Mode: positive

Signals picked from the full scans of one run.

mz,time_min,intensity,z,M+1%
674.625,17.77,9.3e1,-,-
431.334,17.77,8.9e1,-,-
711.598,17.77,6.6e1,-,-
436.378,17.77,6.5e1,-,-
420.340,17.77,5.5e1,-,-
788.619,17.77,4.6e1,-,-
383.334,17.77,3.9e1,-,-
635.595,17.77,1.1e2,-,-
463.390,17.77,1.1e2,-,-
670.579,17.77,1.1e2,-,-
411.351,17.77,1.0e2,-,-
654.579,17.77,1.0e2,-,-
619.588,17.77,9.9e1,-,-
476.405,17.77,9.3e1,-,-
678.660,17.77,8.9e1,-,-
437.375,17.77,8.0e1,-,-
623.613,17.77,7.4e1,-,-
713.591,17.77,7.1e1,-,-
672.508,17.77,6.2e1,-,-
427.383,17.77,5.4e1,-,-
533.467,17.78,1.2e2,-,-
686.603,17.78,1.2e2,-,-
479.423,17.78,1.1e2,-,-
513.411,17.78,1.1e2,-,-
439.392,17.78,9.4e1,-,-
322.294,17.78,9.1e1,-,-
488.403,17.78,8.2e1,-,-
726.612,17.79,8.5e1,-,-
523.842,17.79,5.2e1,-,-
663.627,17.80,1.0e2,-,-
445.788,17.80,6.5e1,-,-
465.803,17.81,9.6e1,-,-
722.556,17.81,8.9e1,-,-
637.628,17.81,8.2e1,-,-
420.790,17.82,1.1e2,-,-
104.011,17.82,1.1e2,-,-
111.523,17.83,1.2e2,-,-
137.969,17.83,6.6e1,-,-
248.861,17.85,3.6e1,-,-
160.962,17.85,3.2e1,-,-
165.988,17.86,6.5e1,-,-
272.900,17.86,4.2e1,-,-
394.784,17.86,3.1e1,-,-
130.011,17.87,1.0e2,-,-
199.988,17.87,7.5e1,-,-
282.912,17.87,5.3e1,-,-
247.941,17.87,4.8e1,-,-
277.864,17.88,1.0e2,-,-
326.878,17.88,6.0e1,-,-
254.917,17.88,3.0e1,-,-
125.964,17.88,8.1e1,-,-
301.896,17.88,5.2e1,-,-
109.022,17.88,4.8e1,-,-
263.867,17.89,4.8e1,-,-
195.996,17.89,3.6e1,-,-
282.904,17.89,3.2e1,-,-
314.887,17.89,2.8e1,-,-
110.522,17.90,9.2e1,-,-
145.937,17.90,6.6e1,-,-
298.884,17.90,5.4e1,-,-
163.995,17.90,5.0e1,-,-
406.782,17.90,5.0e1,-,-
307.875,17.90,3.8e1,-,-
410.777,17.90,3.2e1,-,-
494.798,17.91,6.5e1,-,-
201.002,17.91,5.5e1,-,-
180.993,17.91,5.5e1,-,-
312.888,17.91,3.7e1,-,-
373.783,17.91,3.4e1,-,-
595.642,17.91,2.8e1,-,-
304.886,17.92,1.1e2,-,-
153.003,17.92,5.6e1,-,-
140.962,17.92,5.4e1,-,-
253.840,17.92,2.8e1,-,-
171.995,17.93,1.2e2,-,-
259.887,17.93,9.5e1,-,-
156.973,17.93,8.4e1,-,-
263.872,17.93,7.0e1,-,-
143.044,17.93,3.9e1,-,-
109.961,17.93,2.9e1,-,-
363.792,17.94,1.2e2,-,-
155.990,17.94,7.1e1,-,-
305.885,17.94,6.0e1,-,-
131.976,17.94,4.6e1,-,-
147.971,17.94,1.2e2,-,-
275.889,17.94,1.1e2,-,-
169.982,17.94,1.0e2,-,-
512.817,17.94,4.7e1,-,-
254.865,17.95,8.0e1,-,-
364.785,17.95,3.3e1,-,-
304.891,17.96,1.0e2,-,-
453.777,17.96,8.0e1,-,-
276.898,17.96,6.7e1,-,-
102.015,17.96,5.8e1,-,-
406.789,17.96,3.9e1,-,-
176.975,17.96,3.9e1,-,-
136.464,17.96,3.2e1,-,-
525.700,17.96,3.1e1,-,-
313.900,17.96,2.7e1,-,-
247.946,17.97,7.5e1,-,-
112.962,17.97,5.7e1,-,-
260.880,17.97,5.3e1,-,-
597.637,17.97,3.7e1,-,-
371.786,17.97,3.5e1,-,-
206.923,17.97,3.2e1,-,-
288.893,17.99,7.5e1,-,-
200.999,17.99,4.0e1,-,-
409.779,17.99,2.9e1,-,-
359.808,17.99,2.8e1,-,-
364.791,17.99,2.7e1,-,-
285.887,18.00,9.2e1,-,-
480.711,18.00,6.7e1,-,-
180.992,18.01,5.8e1,1,18
597.626,18.01,4.2e1,-,-
184.992,18.02,5.8e1,-,-
131.973,18.02,4.4e1,-,-
481.720,18.02,4.1e1,-,-
145.956,18.02,2.9e1,-,-
286.894,18.02,2.8e1,-,-
267.890,18.02,2.7e1,-,-
143.964,18.03,8.1e1,-,-
318.793,18.03,7.3e1,-,-
509.710,18.03,5.5e1,-,-
361.795,18.03,4.0e1,-,-
256.879,18.04,6.9e1,-,-
263.867,18.04,6.2e1,-,-
244.872,18.04,5.4e1,-,-
481.709,18.05,3.7e1,-,-
270.884,18.07,3.0e1,-,-
169.979,18.08,4.9e1,-,-
130.010,18.08,4.2e1,-,-
285.897,18.10,4.2e1,-,-
153.956,18.11,4.3e1,-,-
259.890,18.12,6.1e1,-,-
276.895,18.12,4.9e1,-,-
112.966,18.12,4.2e1,-,-
241.885,18.14,3.2e1,-,-
112.962,18.17,3.3e1,-,-
140.961,18.17,3.1e1,-,-
147.968,18.17,2.9e1,-,-
304.889,18.19,3.3e1,-,-
287.890,18.24,6.9e1,-,-
145.934,18.26,5.4e1,1,17
263.869,18.27,3.9e1,-,-
258.888,18.32,8.9e1,-,-
145.956,18.36,2.9e1,-,-
263.863,18.38,3.0e1,-,-
139.966,18.40,5.4e1,-,-
111.974,18.43,3.1e1,-,-
114.972,18.43,2.9e1,-,-
154.972,18.48,2.9e1,-,-
159.971,18.49,4.3e1,-,-
186.957,18.52,4.4e1,-,-
114.969,18.53,3.2e1,-,-
135.949,18.54,3.8e1,-,-
146.938,18.58,3.5e1,-,-
186.961,18.60,4.4e1,-,-
263.870,18.64,3.0e1,-,-
142.962,18.65,4.1e1,-,-
145.937,18.67,5.5e1,-,-
100.934,18.73,3.1e1,-,-
258.889,18.73,2.9e1,-,-
145.932,18.76,6.6e1,-,-
158.006,18.79,3.0e1,-,-
146.939,18.82,5.3e1,-,-
142.963,18.88,3.5e1,-,-
130.969,18.92,5.0e1,1,14
158.004,18.95,3.0e1,-,-
163.942,18.99,3.4e1,-,-
139.967,18.99,3.0e1,-,-
100.937,19.00,3.0e1,-,-
135.946,19.01,6.1e1,-,-
143.961,19.10,4.6e1,-,-
163.944,19.11,3.8e1,-,-
145.932,19.13,4.3e1,-,-
145.935,19.20,5.8e1,-,-
186.960,19.23,2.9e1,-,-
149.956,19.24,3.0e1,-,-
163.940,19.26,3.6e1,-,-
100.934,19.30,3.2e1,-,-
